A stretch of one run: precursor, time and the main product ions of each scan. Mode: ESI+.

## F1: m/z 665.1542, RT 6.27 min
(663.4547, 67)
(607.3906, 36)
(551.3239, 45)
(495.2671, 44)
(233.1741, 30)
(175.1297, 88)
(137.1032, 31)
(117.0868, 100)
(108.0808, 57)
(99.0739, 28)

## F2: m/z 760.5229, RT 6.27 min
(291.2147, 49)
(258.1664, 25)
(233.1725, 69)
(204.1518, 36)
(175.1300, 100)
(166.1246, 30)
(157.1196, 31)
(137.1038, 52)
(117.0857, 50)
(87.0386, 29)

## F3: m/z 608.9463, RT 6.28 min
(608.9516, 70)
(423.3606, 42)
(301.2186, 33)
(272.1938, 34)
(243.1745, 59)
(214.1545, 79)
(174.1586, 37)
(173.1496, 100)
(117.0849, 44)
(115.1068, 48)

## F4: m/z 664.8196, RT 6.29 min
(607.3920, 52)
(551.3287, 51)
(495.2657, 57)
(233.1746, 46)
(175.1305, 96)
(137.1021, 36)
(117.0866, 100)
(115.0706, 29)
(108.0815, 64)
(99.0753, 43)

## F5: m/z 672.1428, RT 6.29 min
(563.3768, 30)
(447.2942, 31)
(233.1757, 40)
(175.1307, 41)
(166.1262, 29)
(157.1195, 32)
(137.1025, 50)
(117.0876, 100)
(108.0804, 64)
(99.0747, 39)

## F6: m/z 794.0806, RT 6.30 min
(262.1947, 41)
(233.1719, 74)
(204.1532, 43)
(199.1704, 34)
(175.1306, 100)
(157.1196, 43)
(137.1033, 60)
(117.0854, 73)
(108.0800, 56)
(99.0757, 37)

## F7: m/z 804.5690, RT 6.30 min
(505.3315, 46)
(447.2984, 55)
(389.2508, 50)
(331.7288, 47)
(273.1859, 43)
(186.1210, 100)
(175.1318, 51)
(157.1199, 40)
(117.0860, 75)
(99.0750, 38)

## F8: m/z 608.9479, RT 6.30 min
(608.9391, 91)
(606.5314, 48)
(600.9385, 50)
(272.1978, 95)
(231.1947, 73)
(214.1528, 67)
(199.1651, 72)
(185.1514, 43)
(117.0855, 51)
(115.1061, 100)

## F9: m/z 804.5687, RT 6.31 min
(563.3727, 57)
(389.2523, 60)
(331.2286, 61)
(302.2066, 80)
(273.1864, 100)
(244.1646, 71)
(215.1447, 59)
(186.1210, 50)
(175.1319, 56)
(117.0855, 71)

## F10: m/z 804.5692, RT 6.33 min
(447.2977, 52)
(331.2286, 41)
(302.2086, 59)
(273.1852, 77)
(244.1633, 50)
(233.1748, 36)
(215.1425, 72)
(186.1224, 100)
(175.1308, 62)
(117.0866, 56)

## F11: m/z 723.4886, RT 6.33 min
(685.4345, 17)
(665.4548, 12)
(664.4576, 44)
(663.4543, 100)
(608.3940, 14)
(607.3901, 37)
(552.3304, 9)
(551.3266, 32)
(495.2648, 27)
(175.1295, 9)

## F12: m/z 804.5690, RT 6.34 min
(621.4169, 60)
(563.3746, 54)
(447.2941, 62)
(389.2564, 62)
(302.2067, 56)
(273.1856, 55)
(244.1646, 73)
(186.1206, 100)
(175.1308, 56)
(117.0866, 56)

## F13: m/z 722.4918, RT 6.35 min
(685.4385, 15)
(665.4621, 12)
(664.4576, 47)
(663.4542, 100)
(608.3932, 21)
(607.3913, 38)
(552.3315, 10)
(551.3298, 20)
(495.2664, 19)
(117.0864, 10)

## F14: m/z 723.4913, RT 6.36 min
(685.4344, 15)
(665.4626, 12)
(664.4575, 38)
(663.4539, 100)
(608.3965, 17)
(607.3909, 38)
(552.3295, 10)
(551.3282, 33)
(495.2651, 24)
(439.2050, 12)

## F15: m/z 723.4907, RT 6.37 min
(685.4348, 12)
(665.4601, 12)
(664.4570, 44)
(663.4531, 100)
(608.3964, 10)
(607.3901, 31)
(552.3321, 6)
(551.3279, 21)
(495.2673, 11)
(439.2034, 7)

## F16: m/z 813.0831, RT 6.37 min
(813.0787, 100)
(795.5498, 20)
(679.4577, 21)
(621.4187, 30)
(505.3362, 33)
(447.2908, 23)
(244.1635, 22)
(215.1431, 23)
(175.1316, 39)
(117.0883, 20)

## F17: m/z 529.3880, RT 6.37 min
(425.3103, 14)
(233.1722, 26)
(175.1300, 57)
(166.1245, 22)
(157.1179, 25)
(137.1026, 47)
(117.0862, 100)
(115.0704, 21)
(108.0808, 92)
(87.0370, 35)

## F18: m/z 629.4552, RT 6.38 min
(272.1958, 20)
(243.1756, 28)
(231.1940, 48)
(214.1542, 100)
(185.1322, 54)
(175.1288, 18)
(173.1516, 93)
(117.0856, 37)
(115.1075, 47)
(81.0256, 49)

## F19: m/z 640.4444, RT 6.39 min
(640.4444, 100)
(638.4728, 2)
(637.9703, 3)
(637.4014, 2)
(411.3773, 2)
(337.0991, 2)
(325.1812, 1)
(214.1534, 1)
(173.1535, 3)
(115.1065, 2)

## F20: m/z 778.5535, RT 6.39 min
(774.5748, 28)
(291.2184, 39)
(262.1960, 28)
(233.1743, 79)
(175.1288, 83)
(157.1188, 42)
(137.1031, 74)
(117.0855, 91)
(101.0876, 26)
(87.0386, 100)

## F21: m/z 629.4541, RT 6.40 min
(371.2392, 17)
(272.1984, 22)
(243.1758, 33)
(231.1944, 30)
(214.1538, 57)
(185.1327, 49)
(173.1506, 100)
(117.0861, 31)
(115.1066, 63)
(81.0234, 30)

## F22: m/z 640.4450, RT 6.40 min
(640.4453, 100)
(638.4722, 4)
(637.5424, 1)
(411.3647, 2)
(337.1019, 3)
(325.1947, 2)
(243.1732, 1)
(231.1946, 1)
(173.1511, 3)
(117.0882, 1)

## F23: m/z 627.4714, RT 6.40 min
(624.0342, 85)
(243.1743, 50)
(231.1942, 33)
(214.1530, 81)
(185.1316, 59)
(175.1315, 19)
(173.1512, 100)
(117.0854, 37)
(115.1072, 68)
(81.0249, 36)

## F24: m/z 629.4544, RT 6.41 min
(272.1961, 18)
(243.1747, 39)
(233.1720, 16)
(231.1938, 38)
(214.1548, 69)
(185.1313, 57)
(173.1509, 100)
(117.0866, 45)
(115.1071, 78)
(81.0250, 50)

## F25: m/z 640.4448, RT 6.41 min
(640.4460, 100)
(638.4689, 2)
(637.9689, 3)
(337.1025, 2)
(325.2000, 1)
(243.1719, 1)
(214.1539, 1)
(173.1502, 3)
(117.0895, 1)
(115.1060, 2)

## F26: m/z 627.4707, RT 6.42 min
(624.0294, 46)
(272.1966, 26)
(243.1722, 35)
(231.1943, 40)
(214.1535, 66)
(185.1320, 51)
(173.1519, 100)
(117.0863, 33)
(115.1062, 69)
(81.0250, 41)

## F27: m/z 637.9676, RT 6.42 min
(637.9680, 100)
(337.0970, 78)
(330.2383, 49)
(272.1997, 51)
(243.1741, 49)
(231.1974, 49)
(214.1510, 47)
(199.1683, 81)
(173.1488, 78)
(115.1061, 50)

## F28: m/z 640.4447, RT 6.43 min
(640.4450, 100)
(638.4679, 3)
(637.9702, 4)
(325.1999, 1)
(272.1959, 1)
(243.1761, 2)
(233.1705, 1)
(214.1508, 2)
(173.1503, 2)
(115.1068, 1)

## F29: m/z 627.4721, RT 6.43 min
(624.0331, 59)
(243.1744, 43)
(233.1715, 16)
(231.1942, 31)
(214.1537, 67)
(185.1313, 57)
(173.1504, 100)
(117.0853, 24)
(115.1073, 55)
(81.0247, 42)

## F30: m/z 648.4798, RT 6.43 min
(646.4201, 5)
(338.1086, 17)
(337.1042, 100)
(233.1738, 4)
(175.1315, 9)
(173.1530, 7)
(171.1372, 8)
(117.0856, 12)
(115.1056, 13)
(115.0718, 4)

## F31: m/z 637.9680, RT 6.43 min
(637.9664, 100)
(635.4659, 52)
(337.1022, 48)
(325.1938, 26)
(272.6983, 31)
(243.1736, 25)
(214.1518, 55)
(199.1696, 35)
(173.1501, 68)
(115.1060, 44)

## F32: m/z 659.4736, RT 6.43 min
(608.3901, 32)
(607.3908, 95)
(552.3276, 18)
(551.3292, 100)
(495.2674, 68)
(439.2037, 38)
(214.1538, 17)
(173.1503, 41)
(117.0859, 23)
(115.1070, 40)

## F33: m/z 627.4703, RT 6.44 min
(624.0350, 41)
(243.1741, 42)
(231.1941, 37)
(214.1533, 84)
(185.1326, 70)
(175.1299, 29)
(173.1500, 100)
(117.0862, 39)
(115.1069, 65)
(81.0245, 50)

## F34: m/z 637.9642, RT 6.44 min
(637.9656, 80)
(635.4665, 28)
(337.1021, 100)
(325.2025, 42)
(301.2136, 35)
(272.2007, 39)
(214.1516, 72)
(199.1677, 35)
(173.1497, 74)
(115.1065, 72)

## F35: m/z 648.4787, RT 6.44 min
(646.9258, 6)
(338.1077, 17)
(337.1046, 100)
(233.1707, 9)
(232.1839, 6)
(203.1621, 7)
(175.1308, 23)
(173.1512, 14)
(117.0864, 14)
(115.1080, 15)

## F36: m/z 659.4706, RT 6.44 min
(657.4736, 48)
(608.3947, 37)
(607.3915, 100)
(551.3316, 78)
(495.2646, 80)
(383.1373, 29)
(214.1522, 28)
(185.1348, 35)
(173.1502, 94)
(115.1076, 73)

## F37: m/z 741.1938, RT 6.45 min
(725.5707, 38)
(724.5776, 93)
(563.5236, 29)
(562.5220, 51)
(545.5125, 33)
(544.5080, 65)
(299.0605, 52)
(262.2510, 100)
(233.1742, 29)
(117.0863, 63)

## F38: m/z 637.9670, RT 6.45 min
(637.9662, 100)
(337.1063, 24)
(243.1768, 30)
(231.1927, 25)
(214.1527, 55)
(199.1667, 40)
(185.1315, 29)
(175.1282, 27)
(173.1506, 54)
(115.1078, 33)

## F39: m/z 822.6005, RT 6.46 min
(349.2609, 30)
(291.2174, 35)
(233.1746, 80)
(175.1306, 78)
(157.1202, 34)
(117.0871, 100)
(115.0724, 55)
(108.0815, 60)
(101.0900, 34)
(99.0757, 43)

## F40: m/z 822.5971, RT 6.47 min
(291.2161, 32)
(262.1945, 55)
(233.1731, 100)
(204.1505, 45)
(175.1312, 87)
(166.1259, 33)
(157.1193, 30)
(137.1037, 33)
(117.0869, 81)
(108.0807, 38)

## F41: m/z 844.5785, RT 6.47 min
(844.5795, 100)
(842.6018, 6)
(842.1010, 6)
(841.6457, 4)
(841.0941, 4)
(795.5465, 5)
(365.1359, 3)
(273.1832, 4)
(185.1159, 3)
(175.1313, 6)

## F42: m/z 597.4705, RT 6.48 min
(597.4695, 100)
(578.4769, 3)
(423.3596, 5)
(412.3701, 3)
(411.3577, 8)
(395.3633, 5)
(344.1487, 3)
(311.3277, 3)
(225.0012, 4)
(117.0861, 2)

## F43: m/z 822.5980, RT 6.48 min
(291.2171, 38)
(262.1943, 73)
(233.1726, 100)
(204.1515, 44)
(175.1300, 100)
(166.1257, 37)
(137.1040, 36)
(117.0867, 74)
(115.0699, 35)
(108.0804, 41)

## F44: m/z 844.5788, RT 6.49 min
(844.5786, 100)
(843.0352, 3)
(842.6055, 9)
(842.5547, 3)
(842.1016, 7)
(841.6023, 3)
(841.0966, 3)
(563.3785, 3)
(447.2896, 2)
(389.2531, 3)

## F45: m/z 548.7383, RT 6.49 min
(233.1713, 37)
(175.1310, 51)
(173.1171, 21)
(157.1172, 21)
(137.1040, 29)
(117.0856, 100)
(115.0702, 29)
(108.0814, 58)
(101.0902, 24)
(99.0734, 23)

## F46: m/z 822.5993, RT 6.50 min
(291.2170, 44)
(262.1941, 40)
(233.1734, 80)
(204.1508, 45)
(175.1301, 100)
(166.1241, 24)
(157.1183, 31)
(137.1035, 29)
(117.0864, 81)
(108.0810, 27)

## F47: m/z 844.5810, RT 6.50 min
(844.5809, 100)
(842.6097, 6)
(842.1063, 8)
(841.6063, 2)
(679.4598, 2)
(621.4167, 2)
(505.3277, 2)
(447.2914, 1)
(175.1275, 2)
(117.0869, 2)

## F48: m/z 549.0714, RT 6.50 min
(233.1765, 14)
(204.1523, 14)
(176.1332, 15)
(175.1306, 44)
(166.1246, 17)
(137.1028, 37)
(117.0858, 100)
(108.0829, 62)
(99.0752, 13)
(87.0371, 16)

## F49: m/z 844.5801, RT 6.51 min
(844.5802, 100)
(842.6055, 8)
(842.1008, 8)
(841.5978, 1)
(841.0896, 2)
(505.3336, 1)
(499.3375, 1)
(331.2210, 1)
(244.1660, 2)
(233.1763, 1)

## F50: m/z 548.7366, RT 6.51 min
(483.3470, 12)
(309.2275, 12)
(233.1741, 26)
(175.1307, 51)
(157.1172, 16)
(137.1014, 35)
(117.0871, 100)
(115.0681, 25)
(108.0813, 63)
(99.0752, 11)

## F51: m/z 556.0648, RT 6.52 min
(554.4435, 39)
(553.4427, 100)
(233.1721, 22)
(196.1375, 23)
(186.1217, 22)
(175.1299, 35)
(137.1039, 21)
(117.0852, 38)
(108.0820, 62)
(99.0746, 26)

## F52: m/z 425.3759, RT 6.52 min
(425.3816, 59)
(407.3724, 28)
(237.0490, 16)
(215.1763, 32)
(205.1916, 20)
(203.1767, 15)
(191.1724, 20)
(189.1621, 29)
(180.9866, 100)
(137.1328, 16)

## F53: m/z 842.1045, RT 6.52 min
(842.1011, 100)
(839.6486, 33)
(737.4986, 21)
(563.3828, 23)
(233.1724, 30)
(215.1449, 26)
(186.1225, 28)
(175.1294, 28)
(157.0997, 24)
(117.0863, 36)

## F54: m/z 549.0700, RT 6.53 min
(425.3125, 14)
(233.1717, 25)
(175.1289, 48)
(166.1275, 26)
(157.1186, 12)
(137.1021, 52)
(117.0859, 90)
(115.0719, 15)
(108.0809, 100)
(101.0897, 14)

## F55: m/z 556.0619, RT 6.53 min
(554.4478, 56)
(553.4427, 100)
(447.2898, 17)
(233.1691, 16)
(186.1200, 27)
(175.1307, 20)
(166.1246, 17)
(137.1040, 25)
(117.0864, 30)
(108.0793, 17)

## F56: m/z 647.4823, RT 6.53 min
(645.4780, 4)
(338.1070, 10)
(337.1050, 100)
(291.2148, 5)
(233.1722, 11)
(175.1299, 17)
(174.1509, 5)
(173.1520, 19)
(117.0869, 36)
(115.1060, 20)

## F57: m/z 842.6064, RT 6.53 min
(842.6051, 100)
(839.6528, 47)
(795.5447, 26)
(737.5062, 50)
(621.4171, 43)
(447.2913, 47)
(302.2065, 34)
(186.1214, 35)
(157.1031, 27)
(101.0907, 33)

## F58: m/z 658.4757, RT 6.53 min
(655.5081, 34)
(251.1857, 17)
(243.1736, 43)
(231.1941, 30)
(214.1558, 71)
(185.1327, 62)
(173.1517, 100)
(117.0853, 27)
(115.1052, 34)
(81.0275, 14)

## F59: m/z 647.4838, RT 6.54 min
(338.1061, 10)
(337.1033, 100)
(291.2173, 12)
(233.1729, 19)
(175.1307, 43)
(173.1517, 46)
(117.0865, 62)
(115.1063, 45)
(115.0703, 13)
(101.0894, 7)

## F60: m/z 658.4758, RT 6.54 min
(243.1747, 51)
(231.1954, 29)
(214.1552, 100)
(185.1326, 41)
(175.1301, 30)
(174.1527, 22)
(173.1499, 85)
(117.0833, 28)
(115.1062, 87)
(81.0253, 32)

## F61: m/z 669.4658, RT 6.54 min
(669.4655, 100)
(667.5533, 4)
(667.4883, 7)
(666.9923, 5)
(301.2171, 4)
(233.1688, 3)
(214.1544, 5)
(173.1524, 3)
(117.0864, 5)
(108.0802, 5)

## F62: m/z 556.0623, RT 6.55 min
(554.4448, 26)
(553.4418, 100)
(447.2900, 17)
(411.3661, 11)
(233.1750, 12)
(215.1462, 12)
(175.1280, 12)
(137.1042, 14)
(117.0856, 14)
(108.0809, 23)

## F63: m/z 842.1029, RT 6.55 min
(842.1047, 100)
(839.6593, 38)
(621.4118, 21)
(563.3776, 21)
(505.3350, 33)
(447.2903, 27)
(215.1404, 28)
(186.1201, 24)
(175.1308, 26)
(117.0849, 21)

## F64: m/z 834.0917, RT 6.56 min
(447.2931, 49)
(302.2067, 70)
(273.1858, 100)
(244.1645, 89)
(233.1738, 56)
(215.1437, 81)
(186.1212, 96)
(175.1306, 62)
(157.1005, 46)
(117.0856, 80)

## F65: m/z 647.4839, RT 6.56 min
(338.1068, 13)
(337.1047, 85)
(291.2183, 9)
(233.1705, 37)
(176.1358, 10)
(175.1300, 52)
(173.1511, 57)
(117.0870, 100)
(115.1074, 68)
(115.0718, 9)

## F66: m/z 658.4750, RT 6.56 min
(272.1976, 37)
(243.1738, 59)
(233.1727, 34)
(231.1947, 47)
(214.1548, 100)
(185.1309, 55)
(173.1505, 78)
(117.0866, 46)
(115.1066, 80)
(81.0255, 40)

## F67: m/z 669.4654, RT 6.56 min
(669.4665, 100)
(667.5494, 2)
(667.4983, 3)
(666.9780, 2)
(365.1325, 2)
(272.1984, 2)
(243.1744, 3)
(214.1526, 2)
(173.1492, 3)
(115.1071, 3)

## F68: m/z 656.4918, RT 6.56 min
(272.1940, 29)
(243.1744, 55)
(231.1924, 31)
(214.1528, 95)
(185.1323, 37)
(175.1322, 32)
(173.1503, 100)
(117.0865, 56)
(115.1063, 87)
(81.0250, 46)

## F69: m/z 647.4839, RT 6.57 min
(338.1060, 8)
(337.1033, 62)
(291.2119, 11)
(233.1729, 40)
(231.1942, 11)
(176.1333, 8)
(175.1305, 69)
(173.1516, 69)
(117.0864, 100)
(115.1068, 72)

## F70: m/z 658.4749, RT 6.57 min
(243.1745, 49)
(233.1722, 25)
(231.1957, 33)
(214.1542, 91)
(185.1319, 59)
(175.1284, 26)
(173.1503, 100)
(117.0870, 42)
(115.1073, 73)
(81.0248, 28)

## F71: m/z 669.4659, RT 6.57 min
(669.4667, 100)
(667.5577, 2)
(667.4879, 4)
(666.9833, 3)
(505.3520, 1)
(365.1357, 2)
(289.2358, 1)
(272.1978, 2)
(214.1488, 2)
(115.1063, 2)

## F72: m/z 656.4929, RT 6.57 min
(272.1959, 23)
(243.1743, 38)
(233.1721, 19)
(231.1933, 21)
(214.1527, 91)
(185.1328, 40)
(173.1509, 100)
(117.0855, 35)
(115.1074, 72)
(81.0246, 23)

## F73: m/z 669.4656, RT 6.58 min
(669.4650, 100)
(667.4844, 6)
(666.9813, 4)
(365.1357, 2)
(272.1985, 1)
(243.1780, 2)
(214.1535, 2)
(185.1319, 1)
(173.1519, 4)
(115.1046, 2)

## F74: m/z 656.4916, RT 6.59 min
(272.1973, 26)
(243.1747, 60)
(233.1759, 31)
(231.1944, 36)
(214.1541, 97)
(185.1325, 83)
(173.1513, 100)
(117.0856, 46)
(115.1066, 83)
(81.0257, 39)

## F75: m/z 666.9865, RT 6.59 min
(666.9863, 100)
(301.2166, 37)
(272.1949, 33)
(233.1758, 28)
(214.1558, 46)
(185.1325, 25)
(173.1497, 51)
(117.0881, 29)
(115.1057, 31)
(108.0805, 26)

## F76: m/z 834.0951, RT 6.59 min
(679.4575, 62)
(621.4160, 71)
(563.3785, 70)
(447.2937, 62)
(389.2516, 71)
(273.1848, 85)
(244.1653, 74)
(215.1435, 71)
(186.1209, 100)
(175.1291, 58)

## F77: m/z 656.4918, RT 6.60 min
(272.1950, 27)
(243.1757, 46)
(231.1940, 28)
(214.1538, 95)
(185.1324, 59)
(175.1296, 24)
(173.1507, 100)
(117.0858, 28)
(115.1067, 65)
(81.0245, 34)

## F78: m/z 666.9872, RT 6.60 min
(666.9913, 100)
(663.4544, 68)
(551.3257, 47)
(495.2641, 38)
(243.1726, 45)
(214.1545, 68)
(175.1315, 56)
(173.1499, 69)
(117.0859, 55)
(115.1091, 62)

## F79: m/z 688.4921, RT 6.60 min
(233.1690, 61)
(214.1564, 47)
(175.1305, 50)
(173.1500, 100)
(137.1046, 33)
(117.0882, 52)
(115.1072, 53)
(115.0709, 27)
(108.0813, 35)
(101.0907, 56)

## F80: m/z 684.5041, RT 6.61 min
(337.1030, 24)
(233.1722, 43)
(214.1551, 29)
(185.1389, 22)
(175.1286, 46)
(173.1526, 23)
(166.1253, 41)
(137.1046, 27)
(117.0870, 100)
(115.0702, 39)

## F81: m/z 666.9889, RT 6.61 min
(666.9888, 100)
(664.4482, 31)
(663.4654, 19)
(272.6955, 18)
(272.1935, 18)
(243.1766, 40)
(214.1553, 22)
(173.1502, 66)
(117.0870, 19)
(115.1072, 33)

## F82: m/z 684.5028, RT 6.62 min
(366.1471, 31)
(307.2661, 37)
(233.1739, 43)
(175.1299, 100)
(173.1474, 29)
(166.1245, 50)
(117.0862, 95)
(115.1067, 29)
(108.0801, 55)
(87.0378, 30)

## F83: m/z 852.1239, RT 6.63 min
(425.3023, 27)
(291.2080, 41)
(262.1936, 49)
(233.1747, 43)
(204.1514, 36)
(175.1311, 80)
(166.1257, 31)
(117.0864, 100)
(115.0712, 54)
(87.0372, 31)

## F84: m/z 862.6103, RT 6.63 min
(858.5754, 46)
(563.3685, 48)
(302.2059, 44)
(291.2130, 47)
(273.1857, 51)
(244.1646, 69)
(186.1194, 54)
(175.1287, 100)
(115.0713, 67)
(99.0749, 46)

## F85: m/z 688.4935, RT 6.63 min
(685.5245, 79)
(272.1965, 34)
(233.1744, 62)
(175.1309, 61)
(173.1520, 100)
(159.1366, 32)
(117.0864, 91)
(115.1064, 50)
(115.0720, 44)
(108.0805, 37)

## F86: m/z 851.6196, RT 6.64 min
(291.2181, 46)
(262.1933, 48)
(233.1713, 76)
(204.1512, 31)
(175.1306, 100)
(157.1193, 37)
(137.1023, 30)
(117.0863, 51)
(115.0698, 38)
(108.0789, 34)

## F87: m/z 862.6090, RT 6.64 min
(859.5721, 55)
(859.0831, 68)
(331.2272, 54)
(244.1650, 89)
(215.1421, 52)
(186.1225, 79)
(185.1139, 58)
(175.1310, 100)
(115.0719, 71)
(99.0756, 68)

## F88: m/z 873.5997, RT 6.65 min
(873.6006, 100)
(871.6295, 8)
(871.1160, 6)
(870.5784, 5)
(870.1100, 5)
(869.6637, 6)
(447.2974, 6)
(186.1217, 7)
(117.0856, 5)
(101.0920, 5)

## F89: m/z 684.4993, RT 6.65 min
(681.5468, 33)
(365.1409, 24)
(307.2632, 21)
(291.2162, 26)
(233.1733, 26)
(175.1299, 100)
(157.1173, 26)
(117.0861, 80)
(115.0694, 31)
(108.0820, 31)

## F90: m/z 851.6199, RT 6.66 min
(291.2155, 52)
(262.1938, 28)
(233.1732, 89)
(204.1525, 49)
(175.1307, 100)
(137.1023, 46)
(117.0859, 63)
(115.0697, 37)
(108.0816, 40)
(101.0910, 35)

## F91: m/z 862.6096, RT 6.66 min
(859.5842, 58)
(859.0830, 100)
(858.5823, 57)
(563.3754, 48)
(244.1642, 46)
(215.1417, 49)
(186.1217, 62)
(185.1132, 51)
(175.1305, 67)
(117.0858, 46)

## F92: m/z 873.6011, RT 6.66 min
(873.6013, 100)
(871.6216, 5)
(871.1173, 5)
(870.6158, 3)
(505.3435, 3)
(291.2154, 2)
(215.1414, 3)
(186.1223, 4)
(175.1284, 3)
(117.0856, 4)

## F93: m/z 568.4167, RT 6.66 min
(486.3853, 43)
(485.3812, 100)
(233.1732, 11)
(176.1333, 22)
(175.1300, 24)
(166.1238, 16)
(137.1034, 28)
(117.0867, 28)
(108.0822, 35)
(99.0733, 18)

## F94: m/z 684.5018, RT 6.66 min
(366.1353, 30)
(291.2144, 17)
(233.1717, 41)
(175.1308, 69)
(157.1194, 28)
(137.1036, 41)
(117.0861, 100)
(108.0825, 34)
(99.0744, 44)
(87.0392, 24)

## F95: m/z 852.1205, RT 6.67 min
(291.2171, 60)
(262.1941, 62)
(233.1734, 95)
(204.1521, 57)
(175.1297, 100)
(157.1185, 40)
(137.1024, 34)
(117.0859, 82)
(115.0709, 48)
(108.0809, 42)

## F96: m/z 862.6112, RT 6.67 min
(859.5796, 59)
(859.0827, 97)
(679.4612, 53)
(563.3756, 59)
(273.1865, 83)
(244.1642, 100)
(215.1431, 99)
(186.1222, 57)
(175.1304, 81)
(117.0868, 66)

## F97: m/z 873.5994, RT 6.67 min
(873.6021, 100)
(871.6339, 7)
(871.1187, 7)
(737.5043, 4)
(621.4225, 3)
(447.2917, 3)
(389.2587, 2)
(233.1712, 3)
(175.1302, 4)
(157.1024, 2)

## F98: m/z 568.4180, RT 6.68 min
(487.3734, 15)
(486.3843, 44)
(485.3838, 100)
(233.1721, 24)
(175.1297, 34)
(166.1258, 26)
(137.1034, 17)
(117.0848, 72)
(115.0712, 15)
(108.0812, 40)

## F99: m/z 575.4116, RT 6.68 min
(575.4126, 34)
(337.1076, 44)
(233.1738, 34)
(215.1518, 57)
(195.8038, 27)
(175.1323, 57)
(166.1259, 37)
(137.1020, 48)
(117.0852, 72)
(108.0812, 100)

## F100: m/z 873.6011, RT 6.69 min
(873.6022, 100)
(871.6219, 9)
(871.1238, 11)
(870.1317, 2)
(505.3380, 2)
(447.2951, 2)
(273.1844, 2)
(244.1584, 2)
(215.1435, 2)
(175.1284, 2)

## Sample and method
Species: Homo sapiens
Instrument: maXis
Material: skin
Clinical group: healthy
Study: DrugMetabolism
Repository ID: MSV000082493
